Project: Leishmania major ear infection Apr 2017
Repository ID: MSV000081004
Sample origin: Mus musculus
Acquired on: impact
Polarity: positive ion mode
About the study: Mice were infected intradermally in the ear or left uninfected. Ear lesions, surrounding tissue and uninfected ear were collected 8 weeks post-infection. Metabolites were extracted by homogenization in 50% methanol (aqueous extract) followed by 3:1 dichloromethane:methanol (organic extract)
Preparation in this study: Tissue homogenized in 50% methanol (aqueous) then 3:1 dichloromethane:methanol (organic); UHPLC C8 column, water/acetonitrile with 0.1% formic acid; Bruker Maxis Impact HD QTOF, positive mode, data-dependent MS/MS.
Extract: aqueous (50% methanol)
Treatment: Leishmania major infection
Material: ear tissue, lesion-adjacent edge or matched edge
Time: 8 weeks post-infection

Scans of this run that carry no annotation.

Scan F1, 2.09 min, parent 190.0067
peakList = {186.9369: 80, 179.0419: 50, 174.9822: 66, 174.0584: 44, 163.0333: 52, 158.9790: 107, 156.0443: 72, 152.9607: 47, 149.0129: 66, 148.9223: 52, 147.9787: 88, 134.0089: 77, 131.9768: 80, 121.9834: 102, 120.9920: 138, 102.9734: 124, 100.9532: 69, 84.9668: 1000}

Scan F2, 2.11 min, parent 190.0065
peakList = {174.9760: 91, 172.9969: 69, 170.9689: 102, 160.9241: 66, 149.0292: 86, 143.0246: 89, 134.9491: 114, 122.9764: 80, 120.9704: 72, 118.9502: 78, 112.9712: 66, 102.9782: 180, 98.9791: 61, 93.9646: 102, 90.9562: 61, 86.9613: 61, 84.9674: 1000, 79.0642: 102}

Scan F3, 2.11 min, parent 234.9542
peakList = {234.9545: 1000, 216.9348: 42, 214.9313: 68, 213.9643: 44, 213.9264: 44, 212.9263: 48, 204.9467: 135, 201.9297: 39, 198.9372: 48, 187.1029: 45, 185.9334: 37, 183.9149: 75, 158.9748: 37, 154.9871: 45, 152.9358: 45, 145.0315: 37, 127.0440: 38, 125.0595: 51}

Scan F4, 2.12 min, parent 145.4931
peakList = {142.9909: 1000, 142.9691: 79, 136.9652: 69, 134.9481: 128, 133.9851: 403, 124.9810: 89, 116.0119: 101, 104.0013: 148, 103.0435: 77, 102.9757: 64, 100.1190: 69, 96.9992: 121, 95.0157: 128, 94.9957: 62, 85.9698: 67, 84.0518: 79, 78.9908: 89, 74.9837: 64}

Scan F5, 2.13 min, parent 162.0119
peakList = {154.9597: 104, 152.9587: 278, 151.9976: 139, 142.9900: 1000, 134.1072: 92, 133.9840: 340, 124.9808: 183, 120.9487: 77, 117.0728: 89, 113.0276: 133, 110.0047: 80, 104.0034: 506, 98.9782: 121, 97.0024: 124, 95.0042: 107, 93.0258: 92, 84.9668: 666, 74.9634: 112}

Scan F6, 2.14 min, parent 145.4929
peakList = {142.9904: 1000, 135.9857: 87, 134.9811: 100, 133.9847: 944, 125.9808: 50, 124.9812: 172, 121.9948: 58, 121.9691: 52, 117.0139: 46, 115.9761: 110, 104.0047: 235, 97.0003: 146, 86.9689: 67, 86.1052: 118, 84.9674: 143, 78.9959: 48, 78.0229: 62, 74.9594: 46}

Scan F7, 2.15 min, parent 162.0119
peakList = {155.0005: 114, 143.9842: 104, 142.9904: 1000, 142.9669: 160, 138.9962: 123, 134.9617: 110, 133.9831: 558, 131.0148: 123, 124.9807: 187, 115.9745: 110, 104.0035: 313, 97.0152: 153, 96.9997: 187, 95.0007: 98, 85.9715: 141, 84.9663: 101, 83.0564: 98, 76.0480: 135}

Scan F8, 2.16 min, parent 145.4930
peakList = {143.9879: 123, 142.9897: 1000, 141.9767: 115, 135.9483: 65, 134.9470: 50, 133.9849: 465, 128.0564: 48, 124.9775: 94, 118.9479: 50, 115.9611: 56, 115.0149: 110, 113.0078: 44, 106.9729: 65, 97.0027: 52, 85.9727: 67, 84.9673: 129}

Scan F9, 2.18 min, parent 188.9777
peakList = {188.9777: 127, 170.9639: 80, 155.0701: 46, 152.9576: 103, 152.0043: 66, 144.9667: 47, 143.0783: 68, 138.9931: 63, 136.9601: 59, 134.9480: 84, 131.9762: 48, 129.9681: 50, 128.9931: 51, 120.9843: 76, 116.9433: 46, 102.9765: 221, 90.9541: 66, 84.9669: 1000}

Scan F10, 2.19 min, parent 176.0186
peakList = {172.9393: 226, 170.9690: 404, 167.0263: 174, 158.9720: 230, 156.9693: 362, 142.0724: 162, 138.9975: 281, 138.9604: 200, 132.9763: 174, 125.0092: 460, 115.9818: 149, 102.9773: 689, 97.0139: 379, 97.0004: 209, 96.0181: 174, 94.0133: 140, 84.9672: 1000, 79.0046: 323}

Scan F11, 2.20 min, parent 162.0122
peakList = {152.9551: 164, 143.9897: 122, 142.9897: 1000, 137.9881: 164, 133.9865: 727, 123.0114: 115, 119.9829: 105, 118.9600: 126, 116.9770: 126, 116.9376: 203, 104.0038: 675, 97.0016: 157, 95.0242: 192, 94.9978: 171, 91.0672: 133, 91.0160: 129, 84.9663: 182, 74.9656: 98}

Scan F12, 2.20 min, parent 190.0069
peakList = {186.9341: 81, 176.9950: 81, 168.9275: 106, 158.9909: 99, 158.9286: 132, 146.0615: 103, 141.0283: 95, 130.9113: 95, 122.9795: 81, 120.9908: 117, 116.9808: 106, 116.9389: 114, 113.9726: 84, 102.9751: 179, 99.0707: 121, 90.9542: 88, 84.9664: 1000, 74.9565: 95}

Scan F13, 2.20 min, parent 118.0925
peakList = {118.0905: 490, 105.0012: 51, 104.0030: 1000, 103.0644: 72, 97.0029: 321, 94.9972: 222, 86.0659: 60, 85.9906: 83, 79.9912: 51, 78.9934: 62}

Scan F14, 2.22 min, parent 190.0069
peakList = {180.0200: 53, 176.9856: 48, 145.0274: 55, 137.0202: 59, 126.9637: 55, 125.9933: 72, 125.0016: 55, 122.9602: 48, 119.0095: 55, 111.9905: 44, 102.9771: 110, 96.9967: 81, 96.0507: 46, 86.9633: 61, 84.9674: 1000, 76.0446: 61}

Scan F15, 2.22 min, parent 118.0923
peakList = {118.0918: 422, 113.0109: 78, 104.0025: 1000, 100.1207: 72, 97.0001: 270, 94.9981: 319, 85.9928: 45, 77.9867: 49}

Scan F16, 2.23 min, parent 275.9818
peakList = {253.9670: 60, 252.9660: 887, 236.9522: 93, 235.9532: 122, 234.9555: 1000, 232.9295: 69, 216.9436: 173, 213.9315: 144, 204.9477: 98, 201.9450: 70, 198.9350: 209, 186.9298: 86, 170.9705: 76, 152.9577: 84, 144.0445: 67, 137.0657: 65, 102.9766: 63, 84.9677: 105}

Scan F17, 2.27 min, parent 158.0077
peakList = {153.9608: 69, 153.0012: 64, 146.9665: 78, 142.9892: 1000, 133.9843: 458, 129.9767: 62, 128.9424: 67, 125.0080: 563, 115.9723: 78, 111.9775: 62, 107.9440: 59, 106.9978: 368, 104.0006: 76, 97.0146: 896, 90.9533: 76, 89.9470: 69, 79.0049: 271, 76.9355: 93}

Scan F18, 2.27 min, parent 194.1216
peakList = {194.1205: 506, 186.9447: 115, 184.9420: 55, 183.9152: 65, 174.9031: 80, 158.9953: 65, 157.0210: 55, 156.9709: 98, 152.9583: 63, 148.0341: 60, 139.9685: 55, 136.0498: 100, 135.0909: 63, 135.0476: 1000, 134.9464: 58, 107.0551: 990, 107.0227: 75, 105.0522: 63}

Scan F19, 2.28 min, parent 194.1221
peakList = {194.1232: 252, 136.0535: 64, 135.0500: 1000, 108.0565: 60, 107.0550: 694, 105.0521: 51}

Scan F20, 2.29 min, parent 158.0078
peakList = {153.9594: 79, 143.0179: 86, 142.9897: 1000, 138.9607: 142, 135.9815: 89, 134.1333: 86, 133.9870: 417, 133.0403: 79, 125.0075: 312, 116.9807: 117, 114.9764: 110, 106.9956: 110, 104.0033: 291, 97.0141: 380, 96.9973: 82, 90.9534: 100, 88.9723: 91, 79.0062: 527}

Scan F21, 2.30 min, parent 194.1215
peakList = {194.1220: 482, 185.9131: 56, 183.0228: 87, 182.9438: 68, 178.1065: 63, 178.0867: 63, 176.0770: 56, 149.0861: 61, 142.9891: 89, 136.0547: 213, 135.0499: 1000, 134.9450: 68, 133.0340: 59, 123.0177: 63, 122.9554: 54, 113.9511: 70, 107.0562: 663, 105.0080: 70}

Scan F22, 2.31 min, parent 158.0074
peakList = {151.9968: 124, 142.9919: 536, 136.9524: 103, 133.9867: 351, 128.9944: 144, 125.0113: 392, 120.9608: 100, 117.0724: 103, 116.9831: 457, 114.9795: 158, 107.0010: 234, 99.0038: 107, 98.9524: 107, 97.0132: 1000, 90.9541: 137, 84.0873: 124, 79.0055: 536, 77.0094: 110}

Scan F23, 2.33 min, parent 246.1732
peakList = {246.1733: 198, 217.9464: 66, 187.0992: 133, 184.9344: 50, 179.0400: 45, 178.9994: 51, 162.0349: 48, 134.0440: 61, 132.0848: 61, 124.0943: 45, 120.0896: 71, 120.0288: 53, 110.0777: 71, 86.1041: 87, 86.0390: 76, 85.0354: 1000, 84.0873: 241, 77.0452: 53}

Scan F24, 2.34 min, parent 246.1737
peakList = {246.1744: 171, 202.0761: 53, 187.1018: 133, 179.0062: 62, 129.1074: 48, 120.0839: 71, 103.0821: 55, 103.0453: 41, 95.0662: 71, 86.1024: 102, 86.0360: 43, 85.0354: 1000, 84.9671: 63, 84.0878: 187}

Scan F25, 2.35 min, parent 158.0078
peakList = {150.9767: 120, 143.9885: 104, 142.9906: 398, 135.9928: 170, 135.0450: 174, 133.9895: 440, 125.0109: 243, 120.9319: 170, 116.1119: 120, 114.0968: 112, 108.9652: 274, 106.9991: 170, 100.0826: 120, 97.0142: 1000, 95.0553: 112, 90.9529: 197, 84.0903: 104, 79.0057: 201}

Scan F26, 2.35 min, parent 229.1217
peakList = {183.1667: 89, 183.1214: 117, 163.9433: 113, 154.9651: 127, 141.9618: 86, 131.9796: 144, 125.0718: 115, 123.9530: 86, 119.9554: 86, 118.0980: 84, 110.0764: 96, 108.9650: 94, 90.9550: 261, 86.1049: 130, 85.0524: 110, 84.0886: 266, 84.0518: 1000, 83.0421: 146}

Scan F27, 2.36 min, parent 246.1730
peakList = {246.1720: 125, 187.1028: 50, 86.1030: 81, 85.0709: 43, 85.0357: 1000, 84.0875: 107}

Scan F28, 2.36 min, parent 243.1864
peakList = {197.1354: 89, 187.1022: 111, 135.0993: 62, 129.1095: 178, 128.1104: 89, 122.0756: 78, 120.0876: 83, 110.0784: 169, 103.0437: 78, 102.0978: 644, 87.1071: 67, 87.0557: 64, 86.1027: 321, 85.0873: 97, 85.0359: 1000, 84.0876: 501, 84.0505: 89, 81.0775: 181}

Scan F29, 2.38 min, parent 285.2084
peakList = {263.9074: 260, 244.1747: 322, 234.9453: 113, 185.1709: 170, 185.0938: 117, 183.1495: 145, 170.0586: 103, 147.1185: 170, 130.0918: 283, 120.0862: 262, 110.0778: 542, 96.0508: 131, 86.1031: 832, 84.0883: 1000, 84.0523: 163, 83.0666: 287, 81.0753: 115, 79.0640: 143}

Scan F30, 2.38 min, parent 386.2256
peakList = {244.1692: 257, 175.1238: 92, 130.1096: 165, 129.1076: 541, 120.0837: 162, 116.0745: 96, 115.0953: 98, 112.0936: 116, 110.0775: 684, 104.0611: 168, 102.0611: 96, 98.0672: 113, 98.0308: 109, 91.0612: 159, 86.1035: 680, 84.0880: 1000, 84.0512: 482, 83.0676: 108}

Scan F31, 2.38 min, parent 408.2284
peakList = {244.1688: 80, 197.1312: 102, 136.0783: 153, 130.0933: 81, 129.1075: 228, 127.0928: 104, 121.0903: 79, 120.0863: 313, 110.0769: 536, 104.0616: 82, 98.0660: 87, 95.0667: 70, 88.0488: 147, 86.1035: 365, 85.0906: 73, 84.0885: 1000, 84.0516: 322, 82.0713: 78}

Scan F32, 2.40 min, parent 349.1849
peakList = {349.1835: 1000, 185.0943: 39, 153.0699: 47, 152.0761: 45, 136.0853: 44, 130.0914: 102, 129.1057: 127, 127.0968: 47, 120.0876: 102, 119.0563: 38, 110.0786: 90, 105.0752: 45, 91.0609: 95, 88.0467: 39, 86.1038: 163, 84.0875: 438, 84.0535: 40, 79.0606: 44}

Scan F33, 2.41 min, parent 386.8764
peakList = {183.1553: 64, 183.1198: 85, 175.1250: 67, 173.1312: 107, 136.0785: 86, 129.1100: 300, 126.0586: 63, 120.0867: 285, 110.0765: 496, 104.0595: 107, 102.0596: 123, 101.0770: 102, 98.0668: 181, 88.0477: 106, 86.1041: 526, 84.0886: 1000, 84.0508: 306, 83.0668: 94}

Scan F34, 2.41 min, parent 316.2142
peakList = {316.2136: 216, 169.1375: 45, 129.1076: 65, 128.1127: 117, 123.1219: 192, 120.0873: 59, 115.0458: 169, 110.0771: 118, 103.0997: 107, 103.0570: 44, 102.0983: 1000, 86.1042: 239, 86.0102: 46, 84.0885: 661, 84.0518: 115, 83.0685: 55, 81.0768: 511, 79.0613: 47}

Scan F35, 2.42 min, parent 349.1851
peakList = {349.1840: 1000, 229.1323: 104, 175.1259: 98, 143.1210: 100, 139.0575: 113, 138.0202: 102, 136.0814: 96, 132.0869: 92, 129.1049: 108, 120.0864: 483, 111.0994: 98, 110.0764: 512, 95.0668: 135, 92.0614: 96, 86.1034: 629, 84.0887: 856, 84.0533: 169, 79.0613: 115}

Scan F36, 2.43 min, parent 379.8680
peakList = {376.1919: 68, 227.1052: 100, 226.1201: 69, 202.1103: 70, 170.0611: 93, 136.0828: 69, 130.0938: 117, 129.1063: 299, 120.0854: 558, 110.0780: 90, 103.0594: 132, 102.0615: 94, 91.0610: 116, 86.1037: 296, 84.0874: 1000, 84.0518: 235, 81.0770: 76, 76.0306: 67}

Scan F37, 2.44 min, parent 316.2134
peakList = {316.2132: 196, 172.0786: 188, 146.9892: 177, 132.0171: 235, 128.1145: 282, 120.0847: 608, 115.0454: 282, 102.0979: 961, 95.0918: 318, 95.0680: 208, 91.0599: 157, 87.0513: 161, 86.1035: 518, 86.0724: 184, 86.0141: 404, 84.0875: 753, 81.0782: 1000, 76.0292: 153}

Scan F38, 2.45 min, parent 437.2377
peakList = {437.2353: 1000, 185.0993: 47, 181.1036: 46, 141.1060: 61, 136.0806: 80, 129.1079: 275, 121.0897: 52, 120.0862: 283, 119.0545: 68, 110.0776: 192, 103.0595: 80, 102.0964: 46, 91.0637: 55, 88.0446: 66, 86.1035: 407, 84.0878: 461, 84.0514: 161, 81.0763: 46}

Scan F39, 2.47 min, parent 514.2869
peakList = {244.1727: 57, 213.0901: 131, 201.1274: 200, 187.1090: 103, 185.0970: 73, 159.0995: 71, 156.1068: 56, 141.1073: 88, 136.0816: 64, 129.1081: 270, 120.0865: 263, 110.0776: 319, 104.0599: 172, 98.0667: 68, 87.0634: 87, 86.1034: 1000, 84.0879: 623, 84.0520: 217}

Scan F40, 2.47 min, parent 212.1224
peakList = {212.1196: 344, 195.0925: 286, 149.9911: 112, 147.0622: 112, 142.9881: 133, 133.0256: 148, 128.9820: 110, 120.0679: 196, 119.0671: 1000, 105.0503: 457, 95.0806: 94, 94.0727: 271, 93.0629: 173, 92.0557: 252, 91.0619: 179, 84.9668: 454, 81.0402: 115, 81.0226: 102}

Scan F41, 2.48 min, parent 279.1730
peakList = {236.9567: 140, 213.9243: 130, 193.1015: 130, 183.9142: 198, 140.0076: 128, 132.0876: 213, 123.1214: 123, 121.0910: 215, 120.0860: 1000, 103.0595: 138, 96.9883: 164, 91.0622: 213, 88.0285: 133, 86.1040: 420, 84.0903: 251, 84.0538: 239, 83.0564: 263, 77.0469: 133}

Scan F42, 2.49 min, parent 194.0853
peakList = {151.0998: 105, 93.0658: 42, 92.0641: 83, 91.0616: 1000}

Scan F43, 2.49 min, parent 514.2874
peakList = {229.1237: 83, 227.1107: 75, 213.0970: 91, 201.1301: 196, 155.0848: 85, 129.1086: 419, 127.0912: 122, 120.0871: 188, 110.0798: 257, 104.0588: 86, 103.0608: 78, 102.0633: 85, 88.0475: 101, 86.1038: 1000, 85.0916: 82, 84.0877: 573, 84.0514: 164, 83.0672: 69}

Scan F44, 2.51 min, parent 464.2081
peakList = {308.0952: 496, 179.0530: 404, 162.0265: 362, 142.0389: 133, 140.1178: 135, 139.1162: 820, 130.0560: 406, 120.0888: 445, 116.0246: 494, 110.0772: 240, 93.0760: 249, 86.9975: 205, 86.1041: 459, 84.0887: 425, 84.0513: 775, 83.0568: 571, 79.0598: 227, 76.0294: 1000}

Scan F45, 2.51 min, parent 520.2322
peakList = {308.0974: 177, 252.1433: 198, 179.0539: 308, 177.0380: 223, 141.0308: 279, 140.0209: 174, 130.0528: 185, 129.1087: 364, 129.0719: 177, 120.0858: 421, 116.0222: 248, 114.0438: 217, 110.0778: 419, 86.1041: 1000, 84.0884: 813, 84.0525: 695, 81.0402: 294, 76.0296: 462}

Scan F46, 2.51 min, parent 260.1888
peakList = {260.1905: 154, 236.9452: 89, 234.9635: 69, 201.1126: 97, 179.1110: 65, 172.9731: 69, 172.9535: 119, 163.0387: 69, 155.0226: 65, 134.0800: 76, 134.0572: 82, 133.9859: 65, 129.0856: 69, 127.0421: 100, 95.0671: 113, 85.0894: 67, 85.0346: 1000, 84.0895: 193}

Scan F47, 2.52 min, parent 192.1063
peakList = {192.1057: 1000, 181.0785: 57, 150.0965: 370, 150.0749: 31, 149.0867: 140, 142.0016: 33, 135.0492: 52, 134.0667: 135, 134.0419: 32, 121.0888: 25, 109.0914: 32, 108.0888: 198, 107.0791: 95, 106.0716: 41, 105.0795: 74, 103.0616: 26, 93.0784: 47, 91.0611: 142}

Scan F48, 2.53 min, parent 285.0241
peakList = {156.0168: 281, 110.0698: 229, 108.0510: 812, 94.0715: 47, 93.0603: 64, 92.0565: 1000, 80.0570: 109}

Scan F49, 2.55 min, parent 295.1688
peakList = {295.1684: 793, 277.1585: 133, 253.1739: 101, 240.0596: 119, 207.1106: 109, 176.0277: 143, 143.0977: 101, 139.0561: 737, 137.0511: 119, 135.0706: 133, 128.1093: 122, 123.1225: 106, 121.0443: 1000, 109.0588: 98, 95.0675: 202, 93.0774: 125, 93.0508: 480, 79.0637: 191}

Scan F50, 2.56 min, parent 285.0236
peakList = {285.0212: 58, 156.0166: 205, 130.0232: 97, 120.0605: 46, 110.0668: 177, 108.0508: 868, 93.0603: 60, 92.0567: 1000, 80.0563: 137}

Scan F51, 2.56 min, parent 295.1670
peakList = {295.1667: 194, 292.8977: 65, 193.0719: 59, 170.9680: 80, 145.1110: 54, 139.0559: 1000, 121.0451: 557, 110.0773: 101, 105.0776: 61, 97.9767: 55, 94.0898: 68, 94.0565: 54, 93.0754: 72, 93.0514: 420, 91.0645: 121, 81.0767: 96, 80.0575: 81, 79.0617: 76}

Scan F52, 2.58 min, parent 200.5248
peakList = {194.9930: 618, 193.1272: 266, 185.0807: 136, 179.1129: 166, 176.9846: 1000, 174.9834: 261, 151.0125: 151, 146.9669: 211, 141.9645: 156, 140.1477: 201, 110.1000: 171, 109.0190: 141, 97.0097: 367, 90.9536: 141, 89.9479: 131, 84.0864: 146, 81.0784: 292, 79.0290: 151}

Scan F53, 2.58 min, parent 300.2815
peakList = {300.2819: 283, 275.2076: 180, 261.2171: 142, 259.1735: 142, 258.1641: 142, 235.1691: 1000, 230.9408: 150, 171.1306: 142, 154.0966: 167, 153.0952: 227, 140.1508: 734, 139.0758: 159, 129.0785: 206, 119.0405: 206, 103.0700: 155, 101.0681: 193, 100.9988: 167, 85.9861: 146}

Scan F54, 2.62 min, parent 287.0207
peakList = {240.0036: 44, 205.0388: 41, 194.9172: 51, 180.0140: 41, 176.0412: 47, 156.0151: 312, 132.0265: 56, 130.0223: 107, 120.0833: 44, 120.0593: 77, 120.0266: 45, 115.0108: 41, 110.0679: 168, 108.0497: 677, 93.0604: 173, 92.0571: 1000, 80.0555: 195, 78.0126: 47}

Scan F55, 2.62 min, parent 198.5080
peakList = {187.0015: 179, 177.9920: 605, 177.0165: 282, 176.9858: 574, 174.9765: 1000, 173.0053: 369, 172.9831: 133, 170.9659: 164, 158.9642: 128, 149.0486: 154, 135.0192: 169, 125.0652: 128, 115.0109: 149, 108.0483: 154, 102.0977: 313, 100.9979: 159, 95.0136: 154, 85.0223: 128}

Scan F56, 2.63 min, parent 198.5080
peakList = {194.9949: 246, 192.9951: 173, 187.0004: 141, 179.1120: 194, 176.9878: 382, 176.0186: 251, 174.9784: 1000, 172.9990: 257, 169.1822: 141, 164.0217: 199, 164.0013: 267, 156.9686: 675, 153.9552: 147, 153.0812: 147, 123.0858: 288, 103.0091: 230, 97.0150: 330, 96.0879: 167}

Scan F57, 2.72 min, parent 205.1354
peakList = {205.1361: 1000, 202.0308: 183, 187.0537: 74, 180.0178: 134, 178.1211: 172, 170.0581: 95, 169.9123: 99, 165.0101: 77, 160.0439: 166, 156.0150: 99, 143.0098: 137, 139.0612: 141, 129.0759: 92, 118.0503: 85, 110.9818: 67, 106.0736: 70, 92.0588: 67, 88.9980: 74}

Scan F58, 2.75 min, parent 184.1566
peakList = {157.1463: 222, 156.1448: 1000, 155.0453: 127, 142.9923: 240, 139.0950: 149, 133.9824: 190, 126.0973: 122, 117.9842: 118, 115.9729: 154, 114.0976: 127, 114.0104: 149, 105.0101: 145, 103.0126: 145, 102.0954: 339, 94.0095: 118, 90.9631: 154, 85.0704: 149, 83.0854: 167}

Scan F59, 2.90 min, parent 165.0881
peakList = {146.0961: 81, 142.0752: 78, 133.9844: 70, 125.0912: 84, 120.0911: 81, 112.9777: 81, 109.0153: 96, 106.0676: 93, 104.0497: 70, 104.0220: 191, 103.0006: 125, 102.9763: 96, 95.0166: 272, 93.0157: 75, 86.0329: 72, 85.9960: 81, 84.9679: 1000, 82.0721: 70}

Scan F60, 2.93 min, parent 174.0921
peakList = {168.9878: 158, 167.9899: 201, 159.0235: 153, 151.0824: 158, 151.0682: 163, 133.0652: 172, 127.0062: 225, 122.0404: 172, 121.0447: 177, 120.0408: 196, 116.0072: 234, 115.0591: 153, 103.0313: 153, 95.0161: 1000, 86.0086: 297, 81.0084: 153, 77.9968: 167, 77.0045: 349}
